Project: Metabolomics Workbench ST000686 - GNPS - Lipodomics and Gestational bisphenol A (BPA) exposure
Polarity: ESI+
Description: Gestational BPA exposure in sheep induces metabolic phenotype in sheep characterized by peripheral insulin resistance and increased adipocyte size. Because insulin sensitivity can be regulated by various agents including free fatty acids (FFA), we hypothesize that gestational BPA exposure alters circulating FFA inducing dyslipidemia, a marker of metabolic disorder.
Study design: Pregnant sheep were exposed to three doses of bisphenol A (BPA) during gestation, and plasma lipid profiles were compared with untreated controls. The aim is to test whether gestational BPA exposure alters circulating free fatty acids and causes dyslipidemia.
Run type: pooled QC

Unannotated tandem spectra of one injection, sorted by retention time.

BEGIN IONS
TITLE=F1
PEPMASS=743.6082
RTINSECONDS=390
602.5233 100
743.6003 46
184.0724 25
601.5211 7
END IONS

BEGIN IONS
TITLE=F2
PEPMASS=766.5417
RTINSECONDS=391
625.5201 100
766.5457 88
184.0724 11
339.2892 9
END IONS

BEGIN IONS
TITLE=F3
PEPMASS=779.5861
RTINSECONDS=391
779.5789 100
184.0727 22
638.5240 19
758.5704 10
721.4764 5
580.5366 4
597.4896 4
185.0743 2
579.5396 1
124.9993 1
637.5129 1
778.0558 1
502.3283 1
478.3305 1
692.5497 1
668.2474 1
596.5313 1
575.5044 1
END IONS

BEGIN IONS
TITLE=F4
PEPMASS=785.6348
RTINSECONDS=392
184.0722 100
185.0744 41
783.0601 11
124.9993 7
86.0971 3
END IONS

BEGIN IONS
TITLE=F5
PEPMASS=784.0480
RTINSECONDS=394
184.0728 100
782.0601 15
124.9998 8
184.9570 6
86.0976 4
496.3391 3
522.3547 2
185.0721 2
END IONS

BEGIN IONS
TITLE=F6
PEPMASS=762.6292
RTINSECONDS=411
184.0734 100
185.0762 57
186.0780 29
760.1355 8
125.0001 5
86.0979 2
END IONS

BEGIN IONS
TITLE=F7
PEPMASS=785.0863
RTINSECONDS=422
184.0729 100
185.0756 12
783.0469 3
124.9997 2
END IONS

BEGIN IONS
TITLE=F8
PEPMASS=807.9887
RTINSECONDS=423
749.5098 100
625.5166 75
603.5342 18
184.0727 17
146.9812 10
805.9828 4
END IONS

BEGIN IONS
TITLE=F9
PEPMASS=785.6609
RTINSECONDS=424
184.0731 100
785.6506 30
185.0760 7
124.9993 2
END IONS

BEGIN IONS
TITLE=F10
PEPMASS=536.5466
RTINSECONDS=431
265.2719 100
266.2748 47
264.2685 46
518.5203 18
283.2824 12
253.2718 10
284.2856 8
282.2796 7
506.5198 6
252.2691 5
254.2746 5
END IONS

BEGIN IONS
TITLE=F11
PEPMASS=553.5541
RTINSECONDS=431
535.5289 100
265.2720 52
264.2686 39
517.5183 11
283.2824 6
282.2787 6
252.2687 4
253.2711 4
505.5172 4
END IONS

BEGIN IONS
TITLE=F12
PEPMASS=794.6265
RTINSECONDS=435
184.0735 100
653.5527 34
526.3306 5
792.0471 3
124.9998 3
508.3777 2
END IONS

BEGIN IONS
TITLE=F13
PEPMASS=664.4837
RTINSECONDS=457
608.3962 100
552.3334 81
496.2710 79
495.2670 29
440.2079 21
551.3298 19
607.3906 12
439.2036 12
384.1451 5
383.1417 5
END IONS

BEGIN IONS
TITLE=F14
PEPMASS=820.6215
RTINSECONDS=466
820.6214 100
761.5458 17
184.0724 3
637.5509 3
761.6218 2
615.5690 2
637.6265 1
762.5858 1
146.9809 1
END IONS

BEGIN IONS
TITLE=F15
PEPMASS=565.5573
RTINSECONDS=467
565.5650 100
282.2776 24
310.3097 23
309.3251 16
299.3074 11
281.2992 8
327.3388 7
547.5253 5
487.4887 3
71.0869 2
81.0711 1
END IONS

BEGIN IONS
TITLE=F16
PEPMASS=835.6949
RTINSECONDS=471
776.5953 100
652.6021 55
832.9784 3
END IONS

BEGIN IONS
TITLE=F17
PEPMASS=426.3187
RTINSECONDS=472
426.3189 100
417.3130 17
162.9453 16
264.2685 12
417.8140 5
222.0196 4
240.0302 4
136.9300 3
118.9208 3
184.0709 3
404.3216 2
180.9569 2
374.3782 2
307.2010 1
166.0621 1
86.0961 1
294.1975 1
411.3198 1
79.0560 1
388.2774 1
375.3778 1
82.0662 1
235.1391 1
406.3038 1
396.8240 1
384.1711 1
383.1594 1
345.2100 1
135.1140 1
107.0849 1
285.6846 1
67.0546 1
265.2693 1
END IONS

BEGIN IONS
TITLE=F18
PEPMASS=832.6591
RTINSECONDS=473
832.6635 100
630.6193 4
803.1230 4
612.6066 3
649.5175 2
803.6237 2
184.0712 2
773.5126 2
517.8504 1
829.9581 1
636.6280 1
792.5598 1
819.6857 1
END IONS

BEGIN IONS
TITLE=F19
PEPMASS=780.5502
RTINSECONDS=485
780.5541 100
264.2687 13
721.4802 12
597.4860 10
600.6082 6
618.6221 3
575.5048 2
184.0733 2
146.9812 2
282.2796 1
602.6247 1
339.2913 1
778.0308 1
465.2415 1
252.2688 1
778.1498 1
745.6354 1
603.5352 1
250.2529 1
588.6066 1
361.2729 1
721.5836 1
278.2831 1
420.3244 1
END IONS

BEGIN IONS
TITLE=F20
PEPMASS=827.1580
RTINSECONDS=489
184.0729 100
827.1603 47
809.6892 4
797.6252 3
END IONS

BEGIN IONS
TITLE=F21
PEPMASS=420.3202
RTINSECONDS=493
420.3190 100
411.3152 27
162.9456 14
264.2681 10
411.8172 7
180.9531 6
325.0425 5
222.0208 4
323.0010 4
240.0296 3
149.0229 3
118.9224 3
313.0022 3
288.1940 3
107.0866 3
322.3469 3
297.0102 2
136.9339 2
319.1942 2
265.2722 2
256.9678 1
250.2511 1
86.0982 1
184.0717 1
END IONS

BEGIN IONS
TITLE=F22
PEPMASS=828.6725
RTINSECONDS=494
184.0726 100
810.6825 42
764.5956 24
640.6002 22
648.6276 15
185.0753 15
630.6171 10
823.6628 8
264.2684 5
645.4849 4
769.4758 3
618.6165 3
632.6342 3
666.6396 3
END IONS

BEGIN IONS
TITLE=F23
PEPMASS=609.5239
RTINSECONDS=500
609.5241 100
591.6006 16
355.0713 5
592.5474 5
591.5781 4
237.2417 4
236.2363 4
305.2821 3
83.0894 2
305.2914 2
133.0990 2
131.0843 2
281.0504 2
109.0961 1
95.0868 1
107.0838 1
105.0677 1
97.0736 1
69.0716 1
149.1336 1
END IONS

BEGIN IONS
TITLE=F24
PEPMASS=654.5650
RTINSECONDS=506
636.6267 100
654.5698 95
549.4872 28
381.2983 27
355.2836 23
282.2787 17
618.6193 16
300.2917 13
383.3174 10
521.4568 9
264.2654 9
409.3293 8
619.5704 7
354.3774 7
318.3006 6
577.5250 5
437.3625 5
493.4234 4
645.5980 4
652.5207 3
285.1462 3
265.2534 3
411.3438 3
299.3319 3
END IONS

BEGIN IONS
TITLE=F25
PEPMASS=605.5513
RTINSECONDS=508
605.5549 100
264.2688 26
265.2718 20
587.5979 7
282.2788 4
283.2828 3
236.2366 3
252.2688 2
575.5961 2
253.2713 2
237.2395 2
250.2518 1
267.2682 1
603.6064 1
95.0858 1
135.1163 1
341.3622 1
340.3595 1
251.2564 1
123.1161 1
97.1013 1
109.1014 1
83.0852 1
247.2412 1
81.0711 1
121.1017 1
END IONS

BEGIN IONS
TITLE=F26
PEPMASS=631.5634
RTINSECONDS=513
262.2526 100
263.2563 74
613.6100 38
264.2682 34
265.2713 26
280.2633 17
631.5609 15
281.2669 12
601.6122 9
251.2554 8
250.2531 8
293.2099 6
282.2786 6
283.2827 4
252.2689 4
629.5848 3
END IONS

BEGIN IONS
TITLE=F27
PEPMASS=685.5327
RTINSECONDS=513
685.5408 100
262.2564 4
263.2576 2
597.4829 2
429.2991 1
317.2269 1
264.2715 1
667.6522 1
668.4219 1
369.3559 1
280.2631 1
265.2768 1
575.5067 1
END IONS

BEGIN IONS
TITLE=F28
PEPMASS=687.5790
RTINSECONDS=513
687.5840 100
369.3511 12
319.2441 6
319.2278 3
301.2389 2
669.6503 1
629.5690 1
147.1189 1
669.7032 1
135.1172 1
203.1793 1
184.0801 1
627.4213 1
131.0867 1
END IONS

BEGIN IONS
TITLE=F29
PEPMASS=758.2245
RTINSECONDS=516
758.2220 100
184.0724 46
281.0507 15
503.1073 13
429.0883 9
341.0172 7
355.0696 6
415.0360 6
221.0831 4
299.0612 3
147.0648 1
359.0283 1
326.9658 1
207.0310 1
END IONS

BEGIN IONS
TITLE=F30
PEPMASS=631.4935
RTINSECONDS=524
631.4931 100
293.2122 13
264.2694 4
613.6086 3
250.2529 2
265.2665 2
262.2507 2
252.2675 1
294.2134 1
263.2594 1
613.4841 1
599.5756 1
282.2815 1
280.2646 1
295.2281 1
629.4771 1
275.2010 1
247.2372 1
END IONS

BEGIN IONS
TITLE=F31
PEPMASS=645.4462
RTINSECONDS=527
645.4413 100
262.2521 9
627.6245 7
263.2544 6
439.2752 3
615.6205 3
264.2676 2
369.3479 2
293.2199 2
401.2257 2
280.2617 2
250.2529 2
265.2732 1
281.2633 1
589.3721 1
367.3354 1
161.1312 1
643.4716 1
627.5399 1
383.2988 1
533.3143 1
276.2692 1
251.2573 1
643.3948 1
529.4932 1
290.2830 1
121.1011 1
264.2334 1
259.2377 1
135.1176 1
365.3097 1
189.1610 1
183.1157 1
181.0975 1
END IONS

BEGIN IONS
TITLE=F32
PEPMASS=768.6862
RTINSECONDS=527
768.6799 100
184.0716 23
579.5318 11
467.3725 10
88.1117 10
495.4017 9
627.5296 7
750.6224 5
282.2846 5
702.5546 5
686.6241 4
709.4978 3
709.5214 2
389.3043 1
89.1153 1
330.2847 1
709.5561 1
551.4968 1
512.3843 1
END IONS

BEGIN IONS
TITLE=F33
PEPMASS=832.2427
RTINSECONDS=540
832.2408 100
355.0697 29
281.0499 8
429.0885 5
221.0837 4
503.1065 4
415.0363 4
341.0168 3
577.1271 2
649.5167 2
266.9972 2
773.5112 2
299.0605 2
815.2069 1
184.0728 1
147.0648 1
400.9862 1
295.1026 1
207.0335 1
359.0295 1
489.0542 1
326.9639 1
815.6799 1
END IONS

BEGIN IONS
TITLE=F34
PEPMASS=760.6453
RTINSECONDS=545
184.0726 100
760.6376 69
463.3772 15
599.5032 11
465.3951 10
461.3623 7
743.6161 7
601.5220 5
185.0760 5
573.4860 4
543.4427 3
489.3917 3
515.4085 3
487.3802 2
261.2186 2
124.9993 2
END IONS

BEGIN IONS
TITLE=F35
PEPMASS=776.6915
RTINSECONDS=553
776.6921 100
88.1122 22
184.0731 12
577.5212 9
716.5743 6
549.4886 4
574.4672 4
586.4990 2
575.5044 2
392.2888 2
477.3657 2
481.4276 2
187.1533 1
711.5778 1
385.2764 1
479.4153 1
201.1556 1
758.5588 1
185.0691 1
640.6275 1
88.0751 1
759.6118 1
END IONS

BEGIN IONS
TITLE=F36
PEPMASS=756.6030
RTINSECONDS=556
756.6071 100
696.5865 35
337.2411 19
355.2515 6
184.0720 2
397.2929 2
416.3087 1
714.5941 1
END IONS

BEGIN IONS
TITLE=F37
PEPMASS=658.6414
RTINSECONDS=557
640.6284 100
658.6466 45
360.3517 16
END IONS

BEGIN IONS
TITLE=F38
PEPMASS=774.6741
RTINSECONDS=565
774.6677 100
184.0727 12
88.1127 8
689.5822 4
756.5529 3
732.6451 2
714.5911 2
756.7250 1
369.3553 1
501.3981 1
738.7105 1
185.0741 1
573.4868 1
445.2038 1
341.2112 1
756.6392 1
731.5034 1
477.3979 1
633.5038 1
186.0736 1
740.5317 1
629.5346 1
END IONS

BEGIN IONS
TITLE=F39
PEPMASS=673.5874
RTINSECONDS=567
673.5965 100
369.3510 22
305.2473 8
367.3311 3
656.3264 3
591.4915 2
161.1332 2
465.3687 2
257.2279 2
247.2417 2
149.1342 2
119.0840 1
243.2094 1
135.1159 1
215.1759 1
137.1369 1
287.2672 1
175.1484 1
655.6470 1
287.2381 1
273.2575 1
370.3514 1
147.1182 1
301.2898 1
219.2081 1
123.1177 1
217.2005 1
201.1616 1
411.3192 1
385.3133 1
END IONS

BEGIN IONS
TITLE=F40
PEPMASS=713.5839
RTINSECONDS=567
496.4451 100
440.3821 74
468.4135 54
495.4404 44
439.3785 39
524.4763 29
467.4098 25
345.2402 10
523.4724 10
552.5078 9
183.1741 4
411.3459 3
327.2283 3
317.2087 3
412.3483 3
551.5007 2
685.5479 2
END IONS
